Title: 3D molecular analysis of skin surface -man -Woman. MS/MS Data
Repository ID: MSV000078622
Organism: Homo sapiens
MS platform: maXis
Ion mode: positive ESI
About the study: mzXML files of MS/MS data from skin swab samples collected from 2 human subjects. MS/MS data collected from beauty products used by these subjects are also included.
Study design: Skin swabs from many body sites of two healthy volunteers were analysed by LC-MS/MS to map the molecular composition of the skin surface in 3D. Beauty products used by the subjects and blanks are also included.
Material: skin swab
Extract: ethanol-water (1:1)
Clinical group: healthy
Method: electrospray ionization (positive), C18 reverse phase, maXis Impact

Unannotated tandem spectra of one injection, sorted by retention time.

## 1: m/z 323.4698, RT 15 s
ions <- data.frame(mz = c(144.0658, 234.0236, 288.9428, 93.0112, 200.0397, 156.9019, 279.9620, 256.9771, 299.0018, 159.0757),
  intensity = c(100, 27, 25, 20, 20, 20, 19, 18, 18, 17))

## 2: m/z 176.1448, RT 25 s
ions <- data.frame(mz = c(129.1142, 138.1217, 159.0745, 124.1154, 111.1070, 127.0368, 174.1010, 167.0523, 136.0446, 110.9760),
  intensity = c(100, 69, 56, 29, 20, 20, 19, 19, 18, 18))

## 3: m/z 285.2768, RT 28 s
ions <- data.frame(mz = c(228.1183, 221.0501, 215.1953, 133.0873, 175.0713, 124.9082, 243.2865, 211.1043, 167.0986, 241.2173),
  intensity = c(100, 53, 52, 49, 43, 40, 35, 34, 33, 32))

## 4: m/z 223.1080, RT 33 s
ions <- data.frame(mz = c(120.0811, 193.0094, 182.9661, 214.0787, 209.0564, 189.0650, 209.0967, 221.1124, 131.0018, 205.1157),
  intensity = c(100, 63, 55, 49, 48, 45, 45, 45, 44, 44))

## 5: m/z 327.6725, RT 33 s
ions <- data.frame(mz = c(285.2794, 325.6919, 227.0887, 231.0223, 116.0711, 156.0928, 268.2679, 225.1494, 322.1638, 325.1835),
  intensity = c(100, 62, 57, 52, 51, 49, 48, 47, 46, 46))

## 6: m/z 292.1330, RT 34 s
ions <- data.frame(mz = c(160.1335, 159.0908, 273.2268, 183.0876, 135.1155, 185.0990, 277.1711, 142.1266, 85.8885, 103.9908),
  intensity = c(100, 25, 24, 16, 15, 15, 15, 14, 14, 14))

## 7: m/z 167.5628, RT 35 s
ions <- data.frame(mz = c(120.0806, 107.0469, 130.9607, 114.0623, 131.0655, 87.9180, 97.9935, 149.9142, 99.0503, 149.0600),
  intensity = c(100, 26, 23, 21, 19, 19, 19, 19, 18, 18))

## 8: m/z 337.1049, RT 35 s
ions <- data.frame(mz = c(86.9837, 120.0825, 321.2784, 132.1088, 114.1005, 186.0993, 335.1953, 201.1108, 315.0519, 206.0916),
  intensity = c(100, 87, 77, 67, 64, 62, 61, 59, 59, 58))

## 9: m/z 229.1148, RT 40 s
ions <- data.frame(mz = c(183.1094, 227.0841, 183.1491, 189.9608, 229.1186, 158.9602, 116.0740, 163.9366, 141.1260, 97.9876),
  intensity = c(100, 62, 50, 50, 50, 47, 44, 43, 42, 37))

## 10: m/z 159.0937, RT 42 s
ions <- data.frame(mz = c(157.0822, 141.0575, 112.0330, 130.0695, 141.0835, 85.9437, 125.9870, 157.0589, 159.0952, 140.9488),
  intensity = c(100, 56, 51, 45, 44, 42, 39, 36, 36, 27))

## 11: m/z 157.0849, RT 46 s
ions <- data.frame(mz = c(111.0788, 157.0831, 129.0592, 131.1476, 141.0906, 118.9251, 110.0726, 109.0369, 112.0310, 155.0354),
  intensity = c(100, 81, 67, 59, 56, 52, 48, 47, 43, 40))

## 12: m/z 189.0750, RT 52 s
ions <- data.frame(mz = c(118.0667, 143.0685, 149.9678, 146.0590, 144.0838, 189.0723, 110.9781, 142.0662, 170.0603, 103.0553),
  intensity = c(100, 88, 74, 73, 65, 61, 42, 38, 38, 37))

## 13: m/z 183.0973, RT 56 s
ions <- data.frame(mz = c(183.0986, 123.0469, 98.9774, 156.0107, 165.0955, 126.0854, 181.0839, 112.9703, 165.0520, 159.9655),
  intensity = c(100, 31, 27, 22, 22, 20, 19, 19, 19, 18))

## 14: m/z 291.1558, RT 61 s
ions <- data.frame(mz = c(160.1319, 143.1285, 275.1170, 197.0727, 273.2222, 185.0474, 273.2748, 161.1355, 213.1710, 142.1243),
  intensity = c(100, 43, 42, 39, 36, 35, 32, 31, 31, 30))

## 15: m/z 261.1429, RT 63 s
ions <- data.frame(mz = c(261.1414, 132.1030, 215.0113, 171.1359, 170.1146, 244.1185, 191.0237, 198.1189, 225.1492, 227.1004),
  intensity = c(100, 36, 20, 19, 19, 19, 18, 17, 17, 17))

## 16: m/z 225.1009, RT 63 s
ions <- data.frame(mz = c(223.1023, 166.0825, 177.1048, 130.0308, 121.0745, 160.8576, 185.9879, 101.0588, 141.9594, 135.0020),
  intensity = c(100, 54, 53, 51, 49, 49, 49, 47, 47, 45))

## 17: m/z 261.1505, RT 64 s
ions <- data.frame(mz = c(132.1040, 244.1179, 149.0526, 243.1465, 198.1159, 112.0308, 125.0994, 246.1331, 243.0193, 216.1391),
  intensity = c(100, 48, 36, 35, 34, 32, 32, 32, 30, 28))

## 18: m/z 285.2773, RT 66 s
ions <- data.frame(mz = c(285.2750, 269.1383, 163.1702, 127.0142, 223.0932, 128.0413, 133.0894, 184.9984, 167.0028, 283.1463),
  intensity = c(100, 58, 57, 50, 50, 46, 44, 44, 41, 38))

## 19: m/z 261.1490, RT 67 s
ions <- data.frame(mz = c(132.1006, 120.0212, 166.9826, 162.0764, 129.9173, 198.1177, 215.1483, 244.1281, 199.0190, 199.1116),
  intensity = c(100, 53, 53, 52, 51, 48, 41, 41, 39, 39))

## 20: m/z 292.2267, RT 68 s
ions <- data.frame(mz = c(160.1330, 134.0693, 189.1221, 273.2251, 247.1130, 160.1641, 183.0896, 207.9754, 189.1494, 102.0876),
  intensity = c(100, 44, 39, 37, 34, 33, 33, 32, 31, 30))

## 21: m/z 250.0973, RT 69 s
ions <- data.frame(mz = c(177.0968, 234.0417, 205.0036, 194.9718, 111.0766, 248.0653, 237.0411, 234.1209, 130.9812, 189.0156),
  intensity = c(100, 92, 87, 68, 66, 60, 56, 53, 50, 15))

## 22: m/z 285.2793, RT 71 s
ions <- data.frame(mz = c(285.2769, 265.1477, 247.2418, 265.1121, 256.0401, 195.1749, 283.1971, 280.2509, 191.1752, 143.1000),
  intensity = c(100, 49, 47, 43, 41, 39, 38, 37, 36, 33))

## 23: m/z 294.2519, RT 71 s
ions <- data.frame(mz = c(160.1372, 277.1147, 144.1375, 288.8753, 235.0905, 259.0263, 102.0939, 133.0048, 207.0012, 251.2005),
  intensity = c(100, 76, 63, 62, 57, 53, 52, 52, 52, 46))

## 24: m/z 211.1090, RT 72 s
ions <- data.frame(mz = c(195.1277, 170.9809, 167.1425, 209.1140, 196.1130, 174.9925, 168.0597, 152.0687, 164.8988, 190.9607),
  intensity = c(100, 73, 67, 60, 49, 39, 38, 37, 37, 37))

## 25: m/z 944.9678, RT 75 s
ions <- data.frame(mz = c(944.9694, 315.0838, 327.9405, 810.9274, 249.0566, 315.1615, 855.7992, 690.1334, 262.9874, 426.1992),
  intensity = c(100, 98, 90, 90, 85, 81, 75, 73, 71, 71))

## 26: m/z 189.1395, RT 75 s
ions <- data.frame(mz = c(124.9727, 91.0562, 149.0504, 170.0547, 123.0844, 121.9719, 83.8716, 118.0653, 146.0642, 170.9855),
  intensity = c(100, 61, 54, 52, 50, 49, 48, 47, 46, 46))

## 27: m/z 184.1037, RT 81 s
ions <- data.frame(mz = c(141.9557, 125.0973, 109.0639, 97.9678, 123.0490, 158.9125, 143.9558, 182.0760, 129.0681, 143.1022),
  intensity = c(100, 56, 46, 41, 39, 37, 34, 33, 31, 31))

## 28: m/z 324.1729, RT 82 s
ions <- data.frame(mz = c(233.9809, 285.2789, 268.1340, 282.9223, 164.9852, 143.9940, 230.0220, 240.0442, 263.0775, 263.1260),
  intensity = c(100, 85, 49, 44, 43, 42, 42, 42, 41, 41))

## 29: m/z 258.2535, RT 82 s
ions <- data.frame(mz = c(132.1062, 108.9350, 128.9890, 239.1449, 256.1291, 76.9682, 118.0671, 209.0821, 226.1448, 223.0400),
  intensity = c(100, 58, 58, 57, 52, 49, 48, 48, 46, 44))

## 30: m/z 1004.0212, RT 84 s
ions <- data.frame(mz = c(943.9807, 774.8289, 931.7610, 443.7598, 490.0164, 873.4246, 741.6378, 307.1505, 550.9167, 922.0181),
  intensity = c(100, 61, 53, 47, 45, 45, 41, 40, 38, 37))

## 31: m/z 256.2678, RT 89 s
ions <- data.frame(mz = c(254.1742, 112.9893, 140.9725, 219.0899, 217.0562, 142.0141, 171.1490, 195.0636, 196.1018, 219.2137),
  intensity = c(100, 84, 81, 77, 75, 74, 72, 67, 63, 63))

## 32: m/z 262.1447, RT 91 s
ions <- data.frame(mz = c(211.0957, 198.1192, 245.1171, 203.1338, 185.1720, 176.0524, 217.0767, 81.0131, 246.0540, 132.1007),
  intensity = c(100, 98, 98, 95, 84, 79, 79, 75, 73, 71))

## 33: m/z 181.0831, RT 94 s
ions <- data.frame(mz = c(181.0811, 141.9608, 132.0060, 179.0597, 179.1369, 124.9728, 153.0939, 119.1032, 123.0757, 165.0905),
  intensity = c(100, 84, 55, 52, 45, 44, 44, 43, 43, 42))

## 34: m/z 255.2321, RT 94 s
ions <- data.frame(mz = c(111.0222, 253.1094, 118.1149, 239.1511, 194.9915, 199.1739, 235.0052, 194.0506, 195.1194, 238.0752),
  intensity = c(100, 98, 95, 93, 91, 89, 87, 80, 80, 75))

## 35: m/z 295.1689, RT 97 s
ions <- data.frame(mz = c(293.2429, 160.1315, 97.1051, 102.0878, 106.8741, 273.9367, 293.1155, 119.0033, 219.8536, 237.1210),
  intensity = c(100, 52, 28, 27, 24, 24, 24, 24, 24, 24))

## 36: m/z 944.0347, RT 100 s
ions <- data.frame(mz = c(745.0952, 769.9233, 853.8733, 578.7790, 684.0612, 587.8249, 623.4372, 724.0212, 828.4941, 857.7625),
  intensity = c(100, 100, 90, 88, 80, 78, 78, 78, 76, 72))

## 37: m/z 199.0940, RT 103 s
ions <- data.frame(mz = c(161.0623, 181.0785, 150.0336, 155.1047, 197.1259, 180.0195, 128.9529, 181.1937, 181.0972),
  intensity = c(100, 98, 96, 92, 89, 79, 62, 19, 17))

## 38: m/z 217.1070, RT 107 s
ions <- data.frame(mz = c(217.1058, 202.0884, 126.9718, 159.0580, 201.0063, 193.0010, 183.1030, 186.9201, 196.0041, 174.8265),
  intensity = c(100, 37, 34, 32, 32, 30, 27, 25, 22, 16))

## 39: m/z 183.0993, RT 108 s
ions <- data.frame(mz = c(141.9589, 165.0974, 125.0600, 144.0633, 133.0185, 167.1049, 95.9748, 159.9645, 181.0823, 155.0675),
  intensity = c(100, 64, 39, 39, 38, 38, 36, 36, 35, 34))

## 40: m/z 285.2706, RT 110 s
ions <- data.frame(mz = c(283.1494, 218.1040, 173.0836, 179.9100, 225.1093, 226.2136, 214.9325, 223.0885, 265.0729, 177.1101),
  intensity = c(100, 62, 52, 47, 46, 46, 45, 45, 45, 43))

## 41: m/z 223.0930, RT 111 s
ions <- data.frame(mz = c(223.0934, 170.1143, 175.9863, 141.9595, 159.0279, 123.1285, 205.9287, 205.1555, 192.0842, 151.0958),
  intensity = c(100, 32, 29, 28, 28, 27, 27, 26, 25, 24))

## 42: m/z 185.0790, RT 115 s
ions <- data.frame(mz = c(185.0797, 97.0757, 118.0673, 125.9849, 112.9534, 167.1147, 137.0936, 154.1891, 97.9679, 123.1220),
  intensity = c(100, 28, 27, 22, 21, 21, 20, 20, 19, 19))

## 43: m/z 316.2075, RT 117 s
ions <- data.frame(mz = c(316.2100, 256.0623, 135.0044, 184.1011, 149.0553, 310.1785, 227.0016, 114.9226, 215.1399, 263.0809),
  intensity = c(100, 51, 44, 44, 41, 39, 38, 35, 34, 33))

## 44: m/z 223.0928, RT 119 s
ions <- data.frame(mz = c(223.0931, 136.0842, 203.0233, 174.1353, 145.1102, 182.9581, 95.0860, 205.0103, 130.9996, 177.9960),
  intensity = c(100, 12, 12, 11, 10, 10, 10, 9, 8, 8))

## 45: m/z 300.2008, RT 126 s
ions <- data.frame(mz = c(283.1769, 137.0612, 277.0748, 268.0682, 225.1243, 235.2491, 209.1370, 273.1039, 276.2539, 293.1427),
  intensity = c(100, 96, 41, 40, 37, 37, 36, 34, 34, 34))

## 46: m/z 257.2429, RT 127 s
ions <- data.frame(mz = c(257.2433, 229.1779, 193.1118, 232.2249, 175.0005, 237.0200, 181.0545, 199.0925, 204.1166, 171.1023),
  intensity = c(100, 55, 50, 50, 49, 48, 47, 47, 47, 43))

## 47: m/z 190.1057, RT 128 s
ions <- data.frame(mz = c(144.1046, 190.1044, 171.0658, 153.1275, 170.1715, 172.0952, 188.0102, 149.0990, 167.9771, 142.9857),
  intensity = c(100, 88, 61, 48, 47, 44, 42, 39, 36, 34))

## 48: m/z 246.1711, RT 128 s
ions <- data.frame(mz = c(139.8664, 148.9606, 229.1507, 230.1067, 232.0125, 129.1022, 203.9658, 114.9589, 185.0771, 128.9530),
  intensity = c(100, 97, 95, 82, 82, 74, 74, 69, 69, 63))

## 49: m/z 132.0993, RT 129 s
ions <- data.frame(mz = c(114.1006, 113.9816, 115.8975, 113.9634, 115.9633, 114.8437),
  intensity = c(100, 86, 82, 80, 80, 16))

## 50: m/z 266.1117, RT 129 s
ions <- data.frame(mz = c(256.0592, 247.2449, 219.0899, 206.1374, 232.0762, 120.0825, 218.9574, 195.1776, 198.9913, 147.9954),
  intensity = c(100, 87, 83, 79, 78, 76, 76, 71, 68, 67))

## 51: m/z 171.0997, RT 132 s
ions <- data.frame(mz = c(171.0975, 169.0499, 141.0576, 99.0504, 103.0250, 107.0841, 151.0397, 110.0347, 148.0342, 159.0607),
  intensity = c(100, 29, 24, 18, 17, 14, 13, 13, 13, 13))

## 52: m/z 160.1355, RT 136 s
ions <- data.frame(mz = c(156.9991, 107.0531, 114.0899, 133.0644, 160.1370, 95.0859, 158.0908, 133.1012, 118.0650),
  intensity = c(100, 81, 81, 76, 73, 69, 69, 66, 39))

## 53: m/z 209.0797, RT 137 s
ions <- data.frame(mz = c(209.0758, 189.0649, 189.0212, 187.0045, 115.0378, 147.0044, 205.8945, 180.0676, 203.1367, 163.9978),
  intensity = c(100, 38, 34, 32, 31, 31, 30, 29, 25, 24))

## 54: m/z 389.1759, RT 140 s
ions <- data.frame(mz = c(389.1782, 386.8937, 107.0552, 163.0765, 309.0300, 149.0177, 149.0699, 122.9608, 309.8632, 387.2003),
  intensity = c(100, 24, 23, 23, 23, 21, 21, 21, 21, 20))

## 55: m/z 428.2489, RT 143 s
ions <- data.frame(mz = c(411.2229, 306.2097, 173.0995, 318.0618, 371.2290, 383.9634, 384.2455, 157.9357, 346.2007, 425.3287),
  intensity = c(100, 58, 57, 54, 53, 47, 47, 45, 45, 45))

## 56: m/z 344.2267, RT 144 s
ions <- data.frame(mz = c(327.2074, 328.2063, 239.1418, 279.1625, 201.1194, 246.1412, 187.1033, 136.0795, 257.0985, 107.0079),
  intensity = c(100, 48, 28, 25, 24, 23, 23, 23, 23, 21))

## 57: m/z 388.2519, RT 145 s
ions <- data.frame(mz = c(371.2262, 372.2256, 373.2294, 388.2503, 142.0449, 177.1182, 370.4203, 331.1451, 179.7980, 305.0511),
  intensity = c(100, 15, 15, 13, 12, 11, 11, 10, 10, 10))

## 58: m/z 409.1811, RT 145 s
ions <- data.frame(mz = c(409.1816, 394.8574, 259.1384, 399.1956, 269.1540, 348.9687, 200.1524, 284.1189, 367.2099, 283.0900),
  intensity = c(100, 25, 23, 22, 20, 19, 19, 19, 18, 18))

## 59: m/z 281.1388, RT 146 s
ions <- data.frame(mz = c(281.1370, 277.8207, 216.0985, 258.0663, 261.1832, 279.1167, 243.2215, 269.0899, 243.1439, 264.1312),
  intensity = c(100, 87, 75, 75, 69, 69, 57, 55, 54, 53))

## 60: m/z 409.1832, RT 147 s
ions <- data.frame(mz = c(409.1842, 407.1903, 372.1996, 206.0973, 398.7026, 223.1263, 282.1397, 315.1827, 365.0962, 257.1207),
  intensity = c(100, 19, 18, 18, 16, 16, 15, 15, 14, 14))

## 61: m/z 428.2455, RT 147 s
ions <- data.frame(mz = c(411.2187, 426.1293, 406.2365, 373.0141, 258.0406, 426.2240, 305.1692, 242.1456, 120.0847, 212.0655),
  intensity = c(100, 49, 32, 31, 28, 26, 25, 24, 23, 23))

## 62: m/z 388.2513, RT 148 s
ions <- data.frame(mz = c(371.2263, 207.1363, 388.2503, 346.1859, 127.0571, 189.1279, 244.0851, 205.1214, 327.1121, 228.1678),
  intensity = c(100, 42, 20, 16, 15, 15, 15, 15, 15, 14))

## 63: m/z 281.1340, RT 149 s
ions <- data.frame(mz = c(279.1205, 281.1335, 245.1207, 265.1606, 243.1407, 279.1891, 209.0593, 241.7339, 279.1620, 221.1213),
  intensity = c(100, 84, 59, 57, 40, 39, 38, 37, 34, 33))

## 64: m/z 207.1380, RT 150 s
ions <- data.frame(mz = c(120.0804, 149.0920, 98.9890, 116.0283, 159.9555, 99.9894, 151.1180, 128.9824, 204.0255, 123.0800),
  intensity = c(100, 81, 76, 74, 73, 71, 69, 63, 60, 58))

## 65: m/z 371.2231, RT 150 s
ions <- data.frame(mz = c(371.2261, 133.0829, 281.1285, 112.0879, 339.6665, 306.0808, 355.1938, 195.1165, 227.0857, 120.0825),
  intensity = c(100, 59, 55, 48, 48, 45, 45, 43, 43, 42))

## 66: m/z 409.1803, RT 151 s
ions <- data.frame(mz = c(409.1812, 183.0684, 407.1898, 321.1465, 263.0907, 399.7127, 302.6712, 363.0988, 402.7224, 244.8288),
  intensity = c(100, 30, 25, 23, 21, 21, 20, 20, 20, 19))

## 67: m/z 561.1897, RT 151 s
ions <- data.frame(mz = c(561.1946, 559.2444, 558.1201, 155.1221, 267.1477, 471.4766, 153.0495, 461.1453, 339.0799, 296.1521),
  intensity = c(100, 36, 35, 34, 33, 33, 31, 31, 30, 28))

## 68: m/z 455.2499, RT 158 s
ions <- data.frame(mz = c(453.2080, 455.2458, 318.0300, 227.0978, 305.1624, 360.0677, 193.0870, 344.1488, 129.0683, 307.0566),
  intensity = c(100, 81, 61, 58, 55, 54, 47, 47, 46, 45))

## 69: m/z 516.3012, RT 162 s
ions <- data.frame(mz = c(499.2737, 516.3027, 500.2787, 305.1515, 261.1284, 463.2030, 262.1423, 501.2750, 244.9875, 470.1462),
  intensity = c(100, 32, 27, 8, 7, 7, 6, 6, 6, 6))

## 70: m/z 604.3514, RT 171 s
ions <- data.frame(mz = c(587.3293, 604.3550, 305.1593, 543.3074, 133.0888, 588.3303, 243.1408, 333.1328, 130.0696, 543.7841),
  intensity = c(100, 72, 30, 26, 16, 16, 15, 13, 13, 12))

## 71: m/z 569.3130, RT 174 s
ions <- data.frame(mz = c(569.3122, 566.2869, 566.7147, 532.2987, 324.9773, 512.5485, 558.7268, 205.0567, 567.3166, 323.0574),
  intensity = c(100, 11, 9, 8, 8, 8, 8, 7, 7, 7))

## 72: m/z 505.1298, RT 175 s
ions <- data.frame(mz = c(505.1283, 503.3134, 181.0461, 112.0942, 489.7877, 321.1252, 209.1514, 281.0978, 324.0659, 101.9632),
  intensity = c(100, 12, 11, 9, 9, 8, 8, 8, 8, 8))

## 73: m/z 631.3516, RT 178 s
ions <- data.frame(mz = c(631.3562, 177.1117, 305.1592, 155.0710, 261.1325, 133.0844, 327.2055, 349.1859, 303.0554, 313.1612),
  intensity = c(100, 33, 32, 28, 28, 21, 21, 21, 19, 18))

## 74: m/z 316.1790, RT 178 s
ions <- data.frame(mz = c(316.1799, 197.1055, 301.1541, 133.0855, 225.0298, 219.1221, 241.1316, 177.1123, 163.0991, 243.1251),
  intensity = c(100, 92, 88, 80, 74, 59, 58, 55, 53, 50))

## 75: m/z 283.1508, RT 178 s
ions <- data.frame(mz = c(123.0419, 283.1536, 173.0862, 189.8565, 265.0665, 278.2087, 273.0804, 223.0370, 219.0198, 205.1241),
  intensity = c(100, 94, 69, 69, 66, 60, 59, 58, 57, 55))

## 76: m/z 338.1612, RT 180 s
ions <- data.frame(mz = c(338.1596, 327.1744, 335.6618, 225.1075, 319.0847, 293.0472, 208.0992, 298.1626, 120.0846, 310.0172),
  intensity = c(100, 23, 12, 10, 8, 8, 7, 7, 7, 7))

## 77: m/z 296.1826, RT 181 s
ions <- data.frame(mz = c(294.2497, 131.9830, 155.1024, 128.1046, 177.1099, 252.0833, 133.0874, 281.1911, 210.8847, 133.0667),
  intensity = c(100, 40, 40, 38, 37, 36, 36, 34, 33, 33))

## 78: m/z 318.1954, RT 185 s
ions <- data.frame(mz = c(133.0857, 168.1009, 285.0689, 199.1198, 102.0717, 154.9857, 244.9813, 240.1152, 193.0177, 303.2842),
  intensity = c(100, 52, 43, 39, 38, 37, 37, 36, 35, 35))

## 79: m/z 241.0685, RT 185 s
ions <- data.frame(mz = c(239.0876, 241.0699, 207.0956, 181.0473, 163.1146, 131.0040, 177.0837, 192.1560, 239.2556, 183.0522),
  intensity = c(100, 91, 71, 56, 47, 47, 42, 40, 39, 38))

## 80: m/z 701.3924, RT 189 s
ions <- data.frame(mz = c(701.3924, 697.3708, 698.8557, 553.5596, 697.5252, 377.1577, 118.0910, 523.1552, 639.3043, 211.0987),
  intensity = c(100, 13, 9, 9, 9, 9, 8, 8, 8, 8))

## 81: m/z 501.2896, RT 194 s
ions <- data.frame(mz = c(501.2906, 499.2078, 338.1863, 361.4359, 382.1833, 479.2707, 462.9120, 334.0051, 415.6691, 446.2328),
  intensity = c(100, 20, 14, 14, 14, 13, 13, 12, 12, 12))

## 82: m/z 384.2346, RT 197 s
ions <- data.frame(mz = c(382.2167, 177.1096, 384.2308, 155.1018, 199.1232, 172.0250, 247.1698, 221.1375, 133.0851, 374.1527),
  intensity = c(100, 66, 65, 48, 48, 46, 45, 43, 41, 41))

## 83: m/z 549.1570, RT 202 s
ions <- data.frame(mz = c(549.1587, 547.2421, 210.0791, 447.2254, 433.5231, 181.0437, 231.0616, 202.0687, 245.2929, 483.7632),
  intensity = c(100, 10, 9, 9, 8, 8, 7, 7, 7, 7))

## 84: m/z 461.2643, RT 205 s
ions <- data.frame(mz = c(459.2432, 461.2640, 232.1287, 450.7880, 450.2804, 458.7816, 243.1594, 97.1031, 441.1562, 458.2224),
  intensity = c(100, 41, 37, 37, 34, 28, 25, 24, 24, 24))

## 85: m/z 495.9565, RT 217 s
ions <- data.frame(mz = c(495.9617, 133.0844, 177.1120, 494.2288, 312.0984, 366.8738, 155.1170, 464.2527, 343.1926, 353.0996),
  intensity = c(100, 91, 69, 50, 42, 42, 41, 41, 39, 39))

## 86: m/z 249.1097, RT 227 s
ions <- data.frame(mz = c(249.1111, 223.8730, 115.0506, 191.0871, 184.1956, 195.0274, 234.1728, 128.9484, 161.1254, 161.0976),
  intensity = c(100, 22, 16, 15, 15, 14, 14, 14, 14, 13))

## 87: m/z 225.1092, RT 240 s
ions <- data.frame(mz = c(225.1086, 199.0280, 200.1048, 123.1221, 170.0134, 204.1480, 183.9664, 75.9955, 205.0618, 223.0939),
  intensity = c(100, 53, 41, 37, 37, 37, 34, 28, 28, 25))

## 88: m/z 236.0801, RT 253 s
ions <- data.frame(mz = c(236.0784, 163.0740, 105.0354, 139.0227, 209.0131, 111.0473, 186.1047, 205.0044, 191.9766, 234.1240),
  intensity = c(100, 40, 39, 28, 22, 22, 22, 20, 19, 19))

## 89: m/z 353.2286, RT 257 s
ions <- data.frame(mz = c(353.2276, 351.2121, 334.2227, 243.1404, 259.1347, 309.1869, 351.2619, 267.0627, 317.1958, 237.1175),
  intensity = c(100, 44, 20, 19, 19, 18, 18, 17, 17, 16))

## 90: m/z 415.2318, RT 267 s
ions <- data.frame(mz = c(415.2314, 227.1273, 171.1005, 397.2200, 189.1062, 128.1498, 264.1217, 196.0880, 379.2479, 160.9968),
  intensity = c(100, 32, 28, 25, 19, 15, 15, 14, 14, 14))

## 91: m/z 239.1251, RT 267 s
ions <- data.frame(mz = c(239.1267, 113.0720, 218.0897, 123.0801, 160.0512, 192.0762, 177.0892, 205.1672, 163.0766, 191.0350),
  intensity = c(100, 37, 36, 28, 28, 28, 26, 26, 25, 23))

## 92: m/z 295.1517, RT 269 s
ions <- data.frame(mz = c(160.1338, 293.2415, 295.1500, 142.1209, 237.9647, 161.1458, 293.1709, 212.7822, 123.0823, 216.9596),
  intensity = c(100, 57, 40, 38, 34, 28, 27, 26, 25, 25))

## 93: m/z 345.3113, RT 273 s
ions <- data.frame(mz = c(345.3076, 241.1036, 199.1264, 308.2579, 109.0995, 253.0749, 303.0078, 243.1227, 310.2108, 195.1002),
  intensity = c(100, 49, 48, 47, 46, 45, 42, 40, 40, 37))

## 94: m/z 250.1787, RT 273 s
ions <- data.frame(mz = c(250.1803, 164.9987, 229.0819, 170.0576, 107.0842, 169.9928, 235.2038, 185.1345, 121.1055, 205.0363),
  intensity = c(100, 57, 50, 45, 44, 42, 42, 41, 40, 39))

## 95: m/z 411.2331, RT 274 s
ions <- data.frame(mz = c(411.2295, 176.1555, 327.9876, 350.0926, 369.1997, 162.0667, 311.1996, 337.7255, 351.6508, 213.1045),
  intensity = c(100, 23, 23, 23, 22, 22, 22, 21, 21, 20))

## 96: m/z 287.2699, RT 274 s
ions <- data.frame(mz = c(287.2675, 271.1744, 226.2166, 241.1466, 285.3006, 108.8895, 285.2789, 227.1518, 227.2268, 192.0789),
  intensity = c(100, 95, 70, 65, 61, 59, 57, 48, 48, 47))

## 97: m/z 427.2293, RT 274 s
ions <- data.frame(mz = c(427.2304, 140.0832, 278.0797, 424.3199, 425.2162, 227.1278, 382.7012, 269.0248, 257.1337, 307.1683),
  intensity = c(100, 52, 52, 50, 50, 47, 46, 45, 44, 43))

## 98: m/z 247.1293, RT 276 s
ions <- data.frame(mz = c(247.1312, 244.9473, 161.0246, 229.1720, 135.0060, 172.1060, 83.9446, 97.9916, 245.1084, 144.9942),
  intensity = c(100, 56, 50, 49, 46, 44, 39, 39, 38, 37))

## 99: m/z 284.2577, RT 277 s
ions <- data.frame(mz = c(266.2486, 267.2472, 246.1480, 137.1310, 200.0851, 248.2539, 151.1548, 179.1450, 179.0838, 140.0761),
  intensity = c(100, 55, 51, 48, 48, 39, 36, 35, 32, 28))

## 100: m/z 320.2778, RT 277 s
ions <- data.frame(mz = c(320.2767, 303.2738, 302.2679, 284.2685, 266.2445, 267.2423, 228.0977, 243.1628, 161.1029, 208.9387),
  intensity = c(100, 45, 37, 35, 31, 27, 22, 21, 21, 20))
